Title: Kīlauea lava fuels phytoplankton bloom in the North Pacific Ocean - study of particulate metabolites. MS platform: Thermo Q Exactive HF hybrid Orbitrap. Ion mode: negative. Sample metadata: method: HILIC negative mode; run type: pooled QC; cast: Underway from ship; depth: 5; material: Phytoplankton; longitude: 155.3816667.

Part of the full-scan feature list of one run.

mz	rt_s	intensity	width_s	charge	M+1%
224.0384	13	7.0e4	18	-	-
284.2680	14	2.9e5	133	-	-
109.0396	14	2.8e5	5	-	-
192.9108	14	2.7e5	26	-	-
82.0399	14	2.3e5	7	-	-
169.8333	14	2.0e5	19	-	-
91.0290	14	1.9e5	7	-	-
61.0269	15	1.6e5	33	-	-
211.2818	15	8.1e4	29	-	-
211.0625	16	9.6e4	16	-	-
249.9702	17	2.6e5	97	-	-
92.0494	17	2.1e5	32	-	-
134.8642	17	1.4e5	13	-	-
148.1123	17	1.1e5	28	-	-
308.0484	17	9.0e4	25	-	-
283.6293	17	8.3e4	11	-	-
212.8723	17	7.7e4	23	-	-
228.0699	18	2.1e5	54	-	-
233.1544	18	9.4e4	24	-	-
473.2832	18	9.2e4	19	-	-
208.0436	18	9.2e4	12	-	-
350.8612	18	9.0e4	7	-	-
171.8308	20	1.2e5	18	-	-
227.7926	20	1.2e5	5	-	-
61.0170	20	1.2e5	9	-	-
238.1086	20	8.3e4	19	-	-
237.8713	20	7.8e4	6	-	-
273.8834	21	1.7e5	14	-	-
280.2648	21	1.1e5	18	-	-
128.0343	21	7.3e4	6	-	-
214.0810	21	3.3e5	7	-	-
61.0091	21	1.1e5	27	-	-
281.2488	21	6.5e4	18	-	-
196.9098	21	5.2e4	10	-	-
135.0349	24	4.3e4	6	-	-
61.1145	25	3.4e5	9	-	-
227.7895	25	1.1e5	11	-	-
137.0261	25	6.0e4	8	-	-
118.9317	26	7.7e4	6	-	-
176.8946	26	5.9e4	7	-	-
60.9475	27	2.0e5	30	-	-
265.1479	27	7.9e4	5	-	-
61.1143	28	3.2e5	7	-	-
98.9547	28	5.8e4	13	-	-
61.0102	29	7.8e4	9	-	-
164.0347	29	6.9e4	10	-	-
107.0351	31	1.7e5	7	-	-
246.0574	31	1.4e5	14	-	-
286.9124	31	7.4e4	8	-	-
256.2364	32	3.0e5	133	-	-
72.9919	32	9.2e4	17	-	-
238.8700	33	7.6e4	30	-	-
250.1450	34	9.4e4	51	-	-
157.0116	34	6.7e4	6	-	-
60.9567	35	2.0e5	60	-	-
61.0021	36	1.6e5	10	-	-
152.0345	36	9.6e4	33	-	-
155.9459	36	8.5e4	23	-	-
238.1087	36	8.0e4	8	-	-
61.0358	37	1.7e5	16	-	-
105.9349	37	4.4e4	6	-	-
87.0075	38	8.6e4	14	-	-
268.0713	38	8.4e4	5	-	-
165.0185	39	7.0e4	8	-	-
411.0901	40	1.0e5	13	-	-
109.0396	40	1.0e5	17	-	-
117.0910	40	9.9e4	36	-	-
156.9432	40	8.6e4	17	-	-
239.1130	40	6.8e4	34	-	-
336.3278	40	2.0e5	110	-	-
281.2487	40	6.5e4	15	-	-
283.6378	41	1.3e5	169	-	-
211.2818	41	1.3e5	12	-	-
240.8707	41	1.2e5	29	-	-
212.8722	41	1.1e5	18	-	-
141.0004	42	3.0e5	25	-	-
61.0169	42	9.8e4	14	-	-
227.7810	43	1.3e5	20	-	-
157.0115	44	7.8e4	17	-	-
60.9668	45	1.6e5	18	-	-
79.9561	45	1.2e5	18	-	-
60.9740	45	1.2e5	34	-	-
96.9686	45	8.2e4	8	-	-
233.1544	45	7.9e4	59	-	-
171.8308	45	7.3e4	23	-	-
89.0232	46	1.2e5	15	-	-
283.6292	47	9.5e4	118	-	-
84.0079	48	1.2e5	38	-	-
176.8945	48	8.6e4	16	-	-
91.0290	50	2.4e5	6	-	-
61.0270	50	1.9e5	55	-	-
82.0399	50	1.8e5	6	-	-
148.1123	50	1.1e5	17	-	-
246.0575	52	1.1e5	38	-	-
61.0092	53	1.0e5	13	-	-
165.0186	54	8.3e4	25	-	-
60.9739	55	9.0e4	14	-	-
222.9696	55	6.8e4	5	-	-
61.0357	55	1.4e5	7	-	-
211.0626	55	6.3e4	9	-	-
60.8694	56	3.1e5	8	-	-
235.9537	56	1.1e5	64	-	-
134.9721	56	6.5e4	10	-	-
61.0097	57	1.0e5	24	-	-
227.7757	58	1.3e5	20	-	-
239.1131	58	6.0e4	5	-	-
208.9342	59	2.9e5	109	-	-
377.1427	59	1.6e5	57	-	-
337.3310	59	7.4e4	11	-	-
61.0363	59	7.4e4	8	-	-
117.0183	60	9.2e4	12	-	-
84.0079	60	9.1e4	13	-	-
115.0390	60	7.8e4	24	-	-
348.8698	60	7.6e4	8	-	-
286.9123	62	9.0e4	49	-	-
164.0346	64	9.8e4	67	-	-
98.0236	64	8.5e4	29	-	-
222.9696	64	5.3e4	10	-	-
310.9026	66	1.2e5	24	-	-
234.8721	66	5.3e4	7	-	-
129.0911	68	5.5e4	13	-	-
60.9475	70	2.0e5	42	-	-
61.0367	70	7.4e4	7	-	-
343.0638	70	5.9e4	8	-	-
227.7706	71	1.2e5	19	-	-
115.0754	71	1.8e5	84	-	-
87.0076	71	7.5e4	21	-	-
355.0987	71	7.1e4	12	-	-
238.1088	71	6.5e4	7	-	-
61.0165	72	8.5e4	13	-	-
325.1850	72	6.6e4	4	-	-
273.8836	72	6.5e4	21	-	-
194.9395	73	1.4e5	63	-	-
292.8918	73	1.3e5	62	-	-
227.0574	73	5.9e4	7	-	-
256.0861	74	1.2e5	51	-	-
562.8743	74	7.1e4	24	-	-
60.9568	75	1.6e5	10	-	-
311.1690	75	9.2e4	34	-	-
348.8698	75	8.5e4	10	-	-
148.1123	76	5.0e4	5	-	-
61.0094	77	1.4e5	44	-	-
137.0264	79	8.1e4	8	-	-
238.8699	79	8.0e4	6	-	-
96.9763	80	3.3e5	10	-	-
346.8721	80	1.1e5	37	-	-
250.1452	80	1.0e5	29	-	-
281.2489	80	8.3e4	10	-	-
61.0072	81	8.4e4	7	-	-
306.1877	82	1.1e5	4	-	-
98.0236	82	7.4e4	6	-	-
151.0393	82	5.1e4	8	-	-
60.8706	83	2.3e5	6	-	-
278.1560	84	1.3e5	6	-	-
280.2649	86	1.2e5	60	-	-
134.9596	86	1.0e5	54	-	-
239.1130	86	7.7e4	26	-	-
199.0537	87	1.9e5	5	-	-
238.1087	87	7.1e4	14	-	-
134.9722	87	4.5e4	8	-	-
317.1397	87	2.3e5	6	-	-
192.0457	87	1.8e5	4	-	-
96.9837	87	1.3e5	134	-	-
129.0911	87	7.4e4	12	-	-
265.1481	88	2.4e5	7	-	-
560.8761	88	1.8e5	43	-	-
401.0281	88	1.3e5	5	-	-
275.1325	88	1.2e5	4	-	-
338.9094	88	6.3e4	10	-	-
226.0069	89	2.6e5	6	-	-
227.0054	89	2.3e5	5	-	-
297.1535	89	1.1e5	4	-	-
255.0464	90	2.0e5	4	-	-
223.1009	90	1.5e5	4	-	-
156.9433	90	9.8e4	31	-	-
84.0079	90	9.5e4	17	-	-
325.1849	90	8.5e4	41	-	-
61.0273	91	1.5e5	7	-	-
562.8745	91	8.2e4	8	-	-
165.0401	91	8.0e4	5	-	-
320.9443	92	2.0e5	5	-	-
447.1348	92	9.3e4	4	-	-
214.0802	93	3.5e5	38	-	-
194.0612	93	2.6e5	5	-	-
109.0396	93	1.3e5	10	-	-
363.0186	93	1.2e5	6	-	-
107.0352	93	8.4e4	10	-	-
86.0236	93	7.2e4	9	-	-
61.1146	94	3.5e5	20	-	-
279.1604	94	1.4e5	7	-	-
247.1703	94	1.1e5	4	-	-
212.8723	94	7.7e4	11	-	-
137.0267	94	7.3e4	8	-	-
305.0825	94	6.9e4	6	-	-
211.0624	94	6.5e4	5	-	-
267.1969	95	2.2e5	6	-	-
225.1858	95	1.7e5	5	-	-
309.1717	95	1.7e5	7	-	-
277.1812	95	1.2e5	4	-	-
221.1543	95	1.2e5	7	-	-
359.2235	95	1.0e5	5	-	-
211.2817	95	9.1e4	33	-	-
169.8334	95	9.0e4	32	-	-
61.0015	96	3.5e5	11	-	-
338.2391	96	2.5e5	7	-	-
400.8525	96	2.1e5	4	-	-
213.1859	96	1.3e5	4	-	-
311.2232	96	1.2e5	4	-	-
331.1921	96	9.6e4	8	-	-
347.1998	96	9.0e4	6	-	-
269.2125	97	1.7e5	8	-	-
249.1496	97	7.3e4	8	-	-
82.9529	97	6.9e4	11	-	-
333.2077	98	2.2e5	10	-	-
241.1808	98	2.2e5	6	-	-
185.1542	99	2.2e5	7	-	-
401.0884	99	1.9e5	6	-	-
291.1241	99	1.9e5	6	-	-
375.2182	99	1.3e5	7	-	-
61.0168	99	1.1e5	7	-	-
309.2076	99	7.4e4	13	-	-
239.1130	99	6.5e4	8	-	-
247.1342	100	1.3e5	6	-	-
307.1920	100	9.4e4	6	-	-
391.2135	100	7.4e4	8	-	-
268.0714	100	7.4e4	12	-	-
246.0575	100	7.2e4	11	-	-
311.1869	101	1.4e5	5	-	-
187.1334	101	8.0e4	7	-	-
253.1449	102	2.0e5	5	-	-
61.0268	102	1.8e5	26	-	-
349.2023	102	1.3e5	9	-	-
227.7618	102	1.2e5	21	-	-
212.0183	102	8.8e4	9	-	-
115.0390	102	8.5e4	23	-	-
285.2074	102	8.0e4	6	-	-
165.0186	102	6.9e4	31	-	-
210.0228	103	3.1e5	5	-	-
243.1964	103	9.6e4	4	-	-
233.1186	103	8.2e4	4	-	-
213.1496	103	6.9e4	7	-	-
354.2340	104	1.2e5	8	-	-
281.2489	104	9.4e4	13	-	-
124.9903	104	7.8e4	10	-	-
348.8700	104	7.4e4	19	-	-
233.1543	104	7.3e4	8	-	-
173.1177	105	2.0e5	6	-	-
198.0590	105	1.4e5	5	-	-
84.0079	105	1.1e5	26	-	-
167.8359	105	8.3e4	16	-	-
238.1087	105	7.3e4	8	-	-
165.0401	105	2.2e5	5	-	-
141.0006	105	2.0e5	25	-	-
98.0236	105	1.1e5	26	-	-
199.1336	105	8.0e4	7	-	-
89.0232	106	1.1e5	44	-	-
279.1242	106	7.5e4	7	-	-
123.9011	107	2.9e5	10	-	-
329.2338	107	1.0e5	9	-	-
177.0915	107	4.9e4	6	-	-
89.0417	108	3.1e5	7	-	-
109.0397	108	1.4e5	12	-	-
311.1691	108	9.7e4	27	-	-
61.1146	109	3.2e5	8	-	-
83.0239	109	3.1e5	10	-	-
107.0352	109	1.5e5	8	-	-
479.7912	110	2.5e5	8	-	-
305.0824	110	1.0e5	8	-	-
87.0076	110	6.2e4	20	-	-
61.0097	111	1.3e5	28	-	-
159.1019	111	1.1e5	8	-	-
139.1120	111	1.0e5	5	-	-
88.0029	111	6.8e4	17	-	-
60.9739	112	1.1e5	39	-	-
74.9926	113	2.0e5	50	-	-
254.9363	113	1.3e5	6	-	-
394.9460	113	1.2e5	8	-	-
282.0784	113	9.3e4	6	-	-
277.1560	114	2.3e5	9	-	-
193.5512	114	2.1e5	6	-	-
249.1042	114	1.6e5	5	-	-
60.9743	114	1.1e5	25	-	-
196.9030	114	1.1e5	18	-	-
134.9597	114	9.8e4	12	-	-
426.8396	114	6.4e4	10	-	-
212.8725	114	6.0e4	20	-	-
239.1131	114	5.6e4	7	-	-
156.9432	115	8.3e4	29	-	-
124.9904	115	8.1e4	51	-	-
355.0986	115	6.3e4	7	-	-
61.0021	116	2.4e5	9	-	-
562.8749	116	7.6e4	9	-	-
61.1146	117	3.2e5	6	-	-
60.9789	117	1.2e5	28	-	-
165.0186	117	1.2e5	9	-	-
243.1715	118	3.0e5	8	-	-
174.9541	118	1.2e5	93	-	-
151.0393	118	7.0e4	9	-	-
121.0285	119	1.4e5	17	-	-
473.2834	119	1.1e5	33	-	-
117.0910	119	6.8e4	28	-	-
136.8908	119	6.7e4	8	-	-
61.1146	120	3.4e5	12	-	-
185.0273	120	1.8e5	6	-	-
201.1492	120	1.3e5	5	-	-
235.9537	120	1.0e5	35	-	-
112.9981	120	8.8e4	19	-	-
314.2090	120	7.5e4	10	-	-
171.1020	121	2.2e5	15	-	-
61.0270	122	1.8e5	40	-	-
61.0366	123	8.0e4	9	-	-
268.0716	123	6.9e4	9	-	-
152.0345	123	9.6e4	119	-	-
137.0266	123	9.2e4	14	-	-
60.9739	123	7.8e4	11	-	-
188.9511	125	2.0e5	5	-	-
261.1279	125	1.5e5	10	-	-
194.9395	125	8.1e4	11	-	-
141.0005	126	1.9e5	10	-	-
190.9480	126	1.3e5	5	-	-
263.1405	126	1.1e5	11	-	-
199.0067	128	2.9e5	5	-	-
154.0865	128	1.8e5	21	-	-
61.0167	128	1.2e5	4	-	-
411.0903	128	1.1e5	59	-	-
72.9919	128	8.3e4	27	-	-
229.1557	129	2.5e5	9	-	-
60.9668	129	1.3e5	4	-	-
265.1482	129	1.1e5	19	-	-
138.0187	130	1.9e5	7	-	-
228.1603	130	1.2e5	5	-	-
129.0547	130	8.6e4	20	-	-
325.1847	130	7.0e4	8	-	-
428.8376	130	6.2e4	8	-	-
180.0331	131	2.4e5	4	-	-
149.0601	131	8.4e4	8	-	-
183.1021	131	7.8e4	7	-	-
149.0001	133	3.4e5	5	-	-
60.8699	133	2.3e5	8	-	-
300.1934	133	1.3e5	15	-	-
163.0757	134	7.9e4	6	-	-
92.0205	135	3.3e5	5	-	-
127.0503	135	1.4e5	5	-	-
151.0393	135	7.9e4	8	-	-
107.0491	135	6.0e4	6	-	-
620.9930	136	3.3e5	4	-	-
135.0442	136	3.2e5	5	-	-
622.9904	136	3.2e5	4	-	-
357.2147	136	2.4e5	6	-	-
157.0863	136	1.4e5	6	-	-
109.0396	136	1.2e5	10	-	-
401.2409	136	1.0e5	4	-	-
167.0867	137	2.6e5	6	-	-
293.1511	137	2.5e5	4	-	-
60.9475	137	1.8e5	31	-	-
143.0704	137	9.8e4	9	-	-
140.0708	137	9.3e4	8	-	-
146.0238	137	4.7e4	7	-	-
141.0006	138	2.2e5	110	-	-
201.1241	138	2.2e5	6	-	-
61.0042	138	1.3e5	11	-	-
164.0346	138	1.1e5	68	-	-
84.0079	138	1.1e5	20	-	-
226.1085	138	1.0e5	9	-	-
159.1019	138	1.0e5	5	-	-
157.0500	138	5.6e4	7	-	-
61.1145	138	2.6e5	11	-	-
60.8707	138	2.5e5	7	-	-
60.9739	139	1.1e5	20	-	-
240.8708	139	8.1e4	13	-	-
76.9902	139	7.8e4	14	-	-
165.0187	139	7.4e4	11	-	-
311.1690	139	5.6e4	7	-	-
192.9109	140	1.0e5	74	-	-
170.0816	140	8.4e4	13	-	-
115.0390	140	8.3e4	11	-	-
233.1545	140	7.7e4	8	-	-
128.0343	140	6.4e4	8	-	-
132.9834	140	6.3e4	8	-	-
90.9702	141	2.4e5	26	-	-
61.0358	142	1.4e5	34	-	-
61.0091	142	1.0e5	23	-	-
208.9342	143	2.9e5	168	-	-
286.9124	143	9.0e4	5	-	-
148.1123	143	7.4e4	7	-	-
137.0266	143	5.9e4	7	-	-
156.9957	144	1.1e5	44	-	-
72.9919	144	9.3e4	33	-	-
212.8723	144	8.8e4	17	-	-
250.1449	144	8.5e4	11	-	-
211.2817	144	7.6e4	29	-	-
214.0799	145	3.5e5	35	-	-
394.9427	145	7.2e4	11	-	-
268.0715	146	1.2e5	42	-	-
98.0236	146	1.1e5	45	-	-
129.0910	146	5.5e4	7	-	-
134.9596	147	1.6e5	15	-	-
562.8744	147	1.0e5	26	-	-
355.0985	147	8.2e4	13	-	-
196.9031	147	7.1e4	33	-	-
